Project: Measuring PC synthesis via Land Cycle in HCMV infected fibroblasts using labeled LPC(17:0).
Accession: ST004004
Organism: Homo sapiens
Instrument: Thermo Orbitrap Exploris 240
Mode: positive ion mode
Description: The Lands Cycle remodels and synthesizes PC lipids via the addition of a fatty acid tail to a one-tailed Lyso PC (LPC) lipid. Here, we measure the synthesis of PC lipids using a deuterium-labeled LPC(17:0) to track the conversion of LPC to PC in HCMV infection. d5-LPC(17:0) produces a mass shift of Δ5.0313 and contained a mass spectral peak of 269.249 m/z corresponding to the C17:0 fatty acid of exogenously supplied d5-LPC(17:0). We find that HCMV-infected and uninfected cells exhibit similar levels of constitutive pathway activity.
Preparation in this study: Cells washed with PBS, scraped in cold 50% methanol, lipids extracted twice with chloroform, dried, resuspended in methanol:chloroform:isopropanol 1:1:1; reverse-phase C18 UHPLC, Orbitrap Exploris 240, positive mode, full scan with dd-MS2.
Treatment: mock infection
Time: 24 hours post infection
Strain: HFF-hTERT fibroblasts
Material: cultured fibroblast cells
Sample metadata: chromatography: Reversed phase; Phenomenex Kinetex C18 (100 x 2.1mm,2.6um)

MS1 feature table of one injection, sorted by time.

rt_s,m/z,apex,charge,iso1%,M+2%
722,1015.7161,4.3e5,1,61,-
722,1083.7051,2.4e5,1,95,-
723,888.8008,1.1e6,1,37,-
723,601.5187,8.8e5,1,62,-
723,921.8661,6.5e5,-,-,-
723,577.5185,4.6e5,1,59,-
723,941.7111,3.8e5,-,-,-
723,904.7989,3.7e5,-,-,-
723,857.7608,3.3e5,-,-,-
723,370.3033,3.0e5,-,-,-
724,526.3159,2.1e5,-,-,-
724,841.7258,2.1e5,-,-,-
724,760.5858,2.4e5,-,-,-
724,700.2534,1.8e5,-,-,-
725,687.2011,2.5e5,-,-,-
725,931.8160,2.6e5,-,-,-
725,1651.4436,1.5e5,-,-,-
725,355.0698,1.2e5,-,-,-
726,1762.5090,2.7e5,1,87,64
726,1649.4478,2.4e5,-,-,-
726,1647.4483,2.1e5,-,-,-
726,1757.5541,1.6e5,1,127,-
726,558.4212,1.0e5,-,-,-
726,377.1960,9.1e4,-,-,-
727,1008.8949,8.8e5,1,72,-
727,716.6337,7.5e5,1,52,17
727,659.5734,6.4e5,1,48,-
727,654.6180,6.3e5,1,53,-
727,800.7278,4.0e5,1,68,-
727,929.7559,3.9e5,1,77,-
727,721.5891,2.9e5,-,-,-
727,288.9220,1.5e5,-,-,-
727,616.4630,1.3e5,-,-,-
727,494.4108,1.3e5,-,-,-
727,675.5514,1.0e5,-,-,-
727,738.7123,4.3e5,1,54,-
727,572.4884,1.2e5,-,-,-
727,469.2195,9.8e4,-,-,-
728,603.5342,1.1e5,-,-,-
729,973.7437,4.7e5,1,61,25
729,1788.5262,2.7e5,1,106,63
729,990.7345,1.9e5,1,97,-
729,442.2281,1.7e5,-,-,-
729,447.3467,8.9e4,-,-,-
729,921.7303,1.0e6,1,64,-
729,742.6495,7.4e5,1,58,16
729,867.7412,6.9e5,1,73,29
729,826.7433,4.5e5,1,54,-
729,747.6054,2.7e5,1,59,-
729,914.8164,2.4e5,1,63,-
729,963.7156,2.2e5,-,-,-
729,1783.5686,1.8e5,1,115,-
729,586.4522,1.3e5,-,-,-
729,955.7715,1.2e5,-,-,-
729,440.3582,1.1e5,-,-,-
729,755.6953,1.0e5,-,-,-
729,1713.4944,1.0e5,-,-,-
729,429.0885,1.0e5,-,-,-
729,451.3610,8.2e4,-,-,-
729,490.3162,8.1e4,-,-,-
729,700.6366,7.9e4,-,-,-
729,662.6078,7.8e4,-,-,-
730,694.6405,2.2e5,-,-,-
730,1035.9139,2.0e5,1,41,-
730,419.2428,1.8e5,-,-,-
730,765.5776,1.7e5,-,-,-
730,981.8671,1.5e5,-,-,-
730,974.8171,1.3e5,-,-,-
730,883.7151,1.1e5,-,-,-
730,420.3190,1.1e5,-,-,-
730,1041.7312,1.1e5,-,-,-
730,453.2247,1.1e5,-,-,-
730,894.8444,1.1e6,1,65,19
730,467.1649,9.3e4,-,-,-
730,503.3558,9.3e4,-,-,-
731,866.8176,6.0e5,1,49,15
731,845.6999,2.0e5,1,51,-
731,880.8320,2.0e5,1,85,-
731,912.8014,1.8e5,1,79,-
733,399.1778,1.1e6,1,22,-
733,697.5893,8.0e5,1,48,14
733,489.2247,3.2e5,-,-,-
733,563.4281,3.1e5,-,-,-
733,762.7116,2.8e5,-,-,-
733,591.4593,2.6e5,1,48,-
733,1034.9104,2.5e5,-,-,-
733,980.8641,2.3e5,-,-,-
733,535.3968,2.1e5,-,-,-
733,996.8945,1.9e5,-,-,-
733,619.4903,1.8e5,1,49,-
733,427.1725,1.7e5,-,-,-
733,727.6633,1.5e5,-,-,-
733,562.4100,1.5e5,-,-,-
733,644.5731,1.5e5,-,-,-
733,414.2697,1.5e5,-,-,-
733,967.8519,1.3e5,-,-,-
733,550.3524,1.2e5,-,-,-
733,460.3056,1.2e5,-,-,-
733,569.3665,1.1e5,-,-,-
733,278.2452,1.1e5,-,-,-
733,685.5899,1.0e5,-,-,-
733,441.2976,8.8e4,-,-,-
733,740.6763,8.6e4,-,-,-
733,454.3739,8.3e4,-,-,-
733,1058.9119,7.7e4,-,-,-
734,893.7570,4.8e5,1,80,-
734,450.3577,1.9e5,-,-,-
734,479.3922,1.8e5,-,-,-
734,713.5632,1.1e5,-,-,-
734,471.2140,1.1e5,-,-,-
734,521.3664,1.1e5,-,-,-
734,520.4359,1.9e5,-,-,-
734,299.0617,1.3e5,-,-,-
734,409.1621,1.1e5,-,-,-
734,908.2586,8.5e4,-,-,-
735,871.7147,9.5e5,1,48,20
735,764.5746,2.5e5,-,-,-
735,1530.3418,1.8e5,1,101,-
735,734.6813,1.8e5,1,59,-
735,764.7274,1.1e5,-,-,-
735,940.8303,1.0e5,-,-,-
735,1231.9308,9.9e4,-,-,-
735,531.4615,9.7e4,-,-,-
735,675.6067,8.7e4,-,-,-
735,559.4927,8.1e4,-,-,-
736,913.6999,1.9e5,-,-,-
736,991.7150,1.8e5,-,-,-
736,1480.3252,9.3e5,1,93,56
736,1683.5376,7.1e5,1,119,78
736,923.7281,6.8e5,1,60,22
736,1688.4925,6.4e5,1,129,65
736,551.5031,3.6e5,1,46,-
736,865.8040,2.3e5,-,-,-
736,680.6342,2.3e5,1,56,-
736,1323.1783,1.5e5,-,-,-
736,895.7614,1.5e5,-,-,-
736,1318.2234,1.3e5,-,-,-
736,907.8158,1.1e5,-,-,-
736,1059.7038,8.2e4,-,-,-
737,1252.1794,8.5e4,-,-,-
737,1267.2031,8.4e5,1,96,44
737,437.2727,2.2e5,-,-,-
737,712.6962,2.0e5,-,-,-
737,938.8174,1.2e5,-,-,-
738,642.6179,1.0e6,1,42,-
738,1272.1585,6.2e5,1,95,66
738,802.7438,4.6e5,1,58,-
738,723.6053,2.5e5,-,-,-
738,684.6651,2.2e5,-,-,-
738,453.3936,1.9e5,-,-,-
738,422.2174,1.8e5,-,-,-
738,419.2624,1.7e5,-,-,-
738,426.3659,1.6e5,-,-,-
738,630.4785,1.1e5,-,-,-
739,1506.3414,5.0e5,1,106,61
739,1714.5085,3.6e5,1,117,-
739,1298.1746,2.3e5,-,-,-
739,484.3843,1.8e5,-,-,-
739,498.3998,1.1e5,-,-,-
739,688.1997,1.4e5,-,-,-
740,939.7137,4.2e5,1,64,-
740,1017.7317,3.1e5,-,-,-
741,1710.5544,1.1e6,-,-,-
741,890.8151,1.0e6,-,-,-
741,951.8197,4.4e5,-,-,-
741,899.7346,4.0e5,-,-,-
741,1709.5524,3.8e5,-,-,-
741,1723.4663,3.1e5,-,-,-
741,664.4569,2.4e5,-,-,-
742,943.7273,4.9e5,-,-,-
742,906.8137,3.2e5,-,-,-
742,898.7342,1.2e6,-,-,-
742,884.7665,9.6e5,-,-,-
742,1527.4020,8.6e5,1,117,-
742,738.7118,7.2e5,1,46,-
742,1324.1894,6.4e5,-,-,-
742,950.8161,6.1e5,-,-,-
742,710.6812,6.0e5,1,37,-
742,1085.7155,2.2e5,-,-,-
743,724.6973,2.3e5,-,-,-
744,1761.5843,1.1e6,1,117,98
744,838.7855,7.8e5,1,64,-
744,1325.1931,6.1e5,-,-,-
744,1768.5462,5.8e5,1,55,-
744,966.7340,4.5e5,-,-,-
744,761.2204,2.4e5,-,-,-
745,257.2668,5.7e5,-,-,-
745,398.3347,2.5e5,-,-,-
745,762.2189,2.1e5,-,-,-
745,915.8192,1.9e5,-,-,-
745,790.5597,1.8e5,-,-,-
746,1558.3720,5.6e5,1,101,52
746,917.8354,4.0e5,-,-,-
746,873.7726,3.0e5,-,-,-
746,341.2686,1.5e5,-,-,-
747,975.7591,9.7e5,1,52,30
747,1787.5976,9.0e5,1,120,97
747,1792.5526,7.4e5,1,116,68
747,404.2068,3.7e5,-,-,-
747,914.8172,3.6e5,-,-,-
